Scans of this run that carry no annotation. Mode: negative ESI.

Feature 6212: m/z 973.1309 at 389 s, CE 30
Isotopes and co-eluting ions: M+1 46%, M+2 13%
- mz=116.929; i=999

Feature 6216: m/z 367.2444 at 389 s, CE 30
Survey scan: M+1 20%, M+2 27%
- mz=148.078; i=307
- mz=349.311; i=167
- mz=367.248; i=999

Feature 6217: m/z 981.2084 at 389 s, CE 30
- mz=116.929; i=999
- mz=118.931; i=275
- mz=135.024; i=240
- mz=201.933; i=249
- mz=262.780; i=295
- mz=405.949; i=263

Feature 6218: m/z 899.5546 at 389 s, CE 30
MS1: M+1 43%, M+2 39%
- mz=112.986; i=50
- mz=116.929; i=67
- mz=525.377; i=176
- mz=581.443; i=151
- mz=654.438; i=161
- mz=655.447; i=66
- mz=734.521; i=939
- mz=735.519; i=154
- mz=746.539; i=60
- mz=748.457; i=65
- mz=749.477; i=58
- mz=863.577; i=999
- mz=864.577; i=253

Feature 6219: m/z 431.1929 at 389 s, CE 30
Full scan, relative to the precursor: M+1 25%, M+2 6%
- mz=162.917; i=142
- mz=177.903; i=62
- mz=178.911; i=276
- mz=179.918; i=49
- mz=413.187; i=105
- mz=431.193; i=999

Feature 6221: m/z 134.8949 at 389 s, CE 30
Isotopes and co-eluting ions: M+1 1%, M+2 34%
- mz=134.868; i=28
- mz=134.895; i=999
- mz=134.916; i=6
- mz=134.922; i=7
- mz=134.939; i=6

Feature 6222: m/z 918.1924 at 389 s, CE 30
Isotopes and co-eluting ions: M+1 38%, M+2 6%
- mz=116.929; i=999
- mz=128.056; i=164
- mz=246.278; i=177
- mz=388.955; i=179
- mz=401.053; i=175
- mz=565.595; i=190
- mz=697.503; i=192
- mz=835.431; i=215

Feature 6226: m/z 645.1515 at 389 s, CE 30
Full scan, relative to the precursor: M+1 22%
- mz=116.929; i=132
- mz=152.997; i=83
- mz=227.200; i=65
- mz=241.218; i=84
- mz=255.232; i=264
- mz=319.059; i=66
- mz=339.062; i=159
- mz=359.067; i=201
- mz=379.076; i=178
- mz=399.081; i=400
- mz=419.090; i=268
- mz=439.094; i=132
- mz=459.104; i=170
- mz=465.279; i=57
- mz=466.272; i=65
- mz=479.110; i=240
- mz=508.329; i=81
- mz=511.164; i=263
- mz=512.170; i=662
- mz=513.168; i=465
- mz=626.255; i=61
- mz=627.522; i=999

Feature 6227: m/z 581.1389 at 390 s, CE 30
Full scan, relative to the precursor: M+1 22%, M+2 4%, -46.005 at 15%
- mz=70.458; i=999
- mz=76.573; i=738
- mz=78.183; i=844
- mz=92.136; i=889
- mz=97.879; i=869
- mz=99.782; i=775
- mz=250.475; i=771
- mz=375.087; i=931

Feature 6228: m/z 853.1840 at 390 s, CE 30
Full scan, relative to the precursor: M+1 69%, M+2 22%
- mz=134.895; i=401
- mz=283.264; i=338
- mz=286.737; i=147
- mz=303.234; i=999
- mz=568.101; i=118
- mz=587.116; i=181
- mz=608.118; i=148

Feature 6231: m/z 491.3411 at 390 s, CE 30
- mz=433.264; i=999
- mz=434.266; i=131

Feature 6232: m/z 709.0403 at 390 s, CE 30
- mz=98.123; i=415
- mz=138.110; i=407
- mz=241.217; i=849
- mz=242.220; i=839
- mz=255.233; i=719
- mz=256.236; i=440
- mz=274.883; i=797
- mz=383.071; i=625
- mz=388.966; i=892
- mz=389.969; i=632
- mz=403.075; i=480
- mz=424.361; i=531
- mz=443.088; i=879
- mz=463.094; i=766
- mz=483.099; i=552
- mz=523.114; i=999
- mz=541.254; i=587
- mz=583.301; i=826
- mz=663.504; i=550

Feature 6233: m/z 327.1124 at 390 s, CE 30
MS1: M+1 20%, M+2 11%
- mz=59.014; i=999
- mz=140.028; i=97
- mz=164.134; i=82

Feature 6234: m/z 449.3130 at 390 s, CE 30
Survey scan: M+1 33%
- mz=76.696; i=340
- mz=104.456; i=313
- mz=271.032; i=999

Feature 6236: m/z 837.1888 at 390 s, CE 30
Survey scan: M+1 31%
- mz=116.929; i=177
- mz=241.012; i=186
- mz=259.023; i=124
- mz=281.248; i=91
- mz=283.264; i=175
- mz=411.061; i=210
- mz=431.069; i=232
- mz=451.074; i=421
- mz=471.082; i=539
- mz=491.088; i=848
- mz=511.095; i=844
- mz=531.102; i=999
- mz=532.108; i=98
- mz=551.108; i=992
- mz=552.114; i=99
- mz=571.114; i=933
- mz=591.122; i=531
- mz=611.128; i=546
- mz=631.133; i=651
- mz=651.138; i=308
- mz=786.662; i=138
- mz=819.323; i=104

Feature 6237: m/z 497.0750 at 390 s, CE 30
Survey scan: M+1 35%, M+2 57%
- mz=191.217; i=226
- mz=224.943; i=233
- mz=461.099; i=999

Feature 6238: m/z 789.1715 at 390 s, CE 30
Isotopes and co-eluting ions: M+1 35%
- mz=116.929; i=999
- mz=228.102; i=234
- mz=255.235; i=398
- mz=281.249; i=999
- mz=283.264; i=405
- mz=413.180; i=247
- mz=431.195; i=439
- mz=552.548; i=221

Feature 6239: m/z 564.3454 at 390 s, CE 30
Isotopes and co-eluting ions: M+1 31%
- mz=62.706; i=41
- mz=64.246; i=32
- mz=67.509; i=34
- mz=80.840; i=33
- mz=82.973; i=34
- mz=83.215; i=28
- mz=89.474; i=32
- mz=109.262; i=36
- mz=206.003; i=32
- mz=243.436; i=33
- mz=564.346; i=999

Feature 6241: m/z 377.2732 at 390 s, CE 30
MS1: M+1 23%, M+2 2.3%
- mz=79.210; i=821
- mz=89.706; i=818
- mz=161.409; i=687
- mz=248.494; i=719
- mz=359.153; i=999

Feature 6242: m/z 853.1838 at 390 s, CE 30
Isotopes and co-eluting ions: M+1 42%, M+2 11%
- mz=134.895; i=440
- mz=166.170; i=159
- mz=168.045; i=199
- mz=283.264; i=443
- mz=303.234; i=999
- mz=396.008; i=163
- mz=401.042; i=195
- mz=547.102; i=226
- mz=563.052; i=178
- mz=567.101; i=238
- mz=568.121; i=160
- mz=633.992; i=166

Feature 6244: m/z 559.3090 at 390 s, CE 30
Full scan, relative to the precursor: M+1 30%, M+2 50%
- mz=64.120; i=604
- mz=64.414; i=569
- mz=70.303; i=537
- mz=89.617; i=556
- mz=199.987; i=599
- mz=391.233; i=999
- mz=523.509; i=594

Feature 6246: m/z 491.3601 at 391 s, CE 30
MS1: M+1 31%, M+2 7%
- mz=433.264; i=999
- mz=434.266; i=128

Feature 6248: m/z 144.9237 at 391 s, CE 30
- mz=40.208; i=33
- mz=45.336; i=38
- mz=46.263; i=40
- mz=46.460; i=42
- mz=65.373; i=37
- mz=70.661; i=37
- mz=100.934; i=999
- mz=116.418; i=36
- mz=132.575; i=35

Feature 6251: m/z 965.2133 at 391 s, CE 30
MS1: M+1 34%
- mz=459.061; i=141
- mz=479.069; i=226
- mz=499.077; i=309
- mz=519.082; i=373
- mz=539.088; i=451
- mz=559.095; i=647
- mz=560.100; i=72
- mz=579.103; i=785
- mz=580.104; i=97
- mz=599.108; i=941
- mz=600.107; i=105
- mz=619.114; i=999
- mz=620.115; i=118
- mz=639.121; i=805
- mz=640.122; i=124
- mz=659.128; i=757
- mz=660.123; i=98
- mz=679.132; i=569
- mz=699.143; i=468
- mz=719.145; i=472
- mz=739.154; i=461
- mz=759.156; i=201

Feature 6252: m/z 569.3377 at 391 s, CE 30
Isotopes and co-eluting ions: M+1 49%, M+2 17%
- mz=391.235; i=999
- mz=392.238; i=132
- mz=505.324; i=31
- mz=523.330; i=43

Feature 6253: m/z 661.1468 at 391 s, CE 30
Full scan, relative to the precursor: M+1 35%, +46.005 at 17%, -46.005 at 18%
- mz=88.988; i=96
- mz=109.861; i=84
- mz=177.092; i=612
- mz=241.052; i=285
- mz=241.218; i=216
- mz=255.234; i=165
- mz=307.101; i=94
- mz=359.093; i=999
- mz=370.941; i=93
- mz=396.277; i=99
- mz=483.146; i=174
- mz=511.170; i=778
- mz=512.175; i=122
- mz=529.179; i=150
- mz=643.234; i=100

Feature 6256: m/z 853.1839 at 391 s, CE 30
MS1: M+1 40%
- mz=134.895; i=429
- mz=196.896; i=105
- mz=283.265; i=432
- mz=303.233; i=999
- mz=381.034; i=87
- mz=401.043; i=131
- mz=421.046; i=119
- mz=441.055; i=100
- mz=461.060; i=92
- mz=521.079; i=90
- mz=527.087; i=175
- mz=528.095; i=83
- mz=547.096; i=183
- mz=548.101; i=106
- mz=567.103; i=163
- mz=568.107; i=101
- mz=587.111; i=134
- mz=588.116; i=118
- mz=607.117; i=101
- mz=627.121; i=133
- mz=647.127; i=106
- mz=648.133; i=115

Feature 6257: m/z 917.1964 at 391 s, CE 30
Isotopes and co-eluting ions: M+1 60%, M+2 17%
- mz=108.068; i=173
- mz=116.929; i=999
- mz=357.934; i=206
- mz=425.042; i=229
- mz=531.094; i=260
- mz=591.109; i=276
- mz=592.111; i=375
- mz=611.112; i=498
- mz=612.115; i=246
- mz=631.114; i=260
- mz=652.119; i=244

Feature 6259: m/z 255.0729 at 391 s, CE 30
- mz=54.891; i=960
- mz=56.655; i=946
- mz=88.633; i=862
- mz=104.508; i=998
- mz=106.414; i=999

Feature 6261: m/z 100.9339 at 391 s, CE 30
- mz=73.030; i=12
- mz=100.934; i=999

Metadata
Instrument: Thermo Orbitrap Exploris 120
This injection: treatment: psychrophilic isolate inoculated, 6.5 C for 10 days; method: negative ion mode; strain: isolate D73; group: psychrophile; material: sterilized milk culture; chromatography: Reversed phase; ACQUITY UPLC HSS T3 (150 x 2.1mm,1.8um)
Project: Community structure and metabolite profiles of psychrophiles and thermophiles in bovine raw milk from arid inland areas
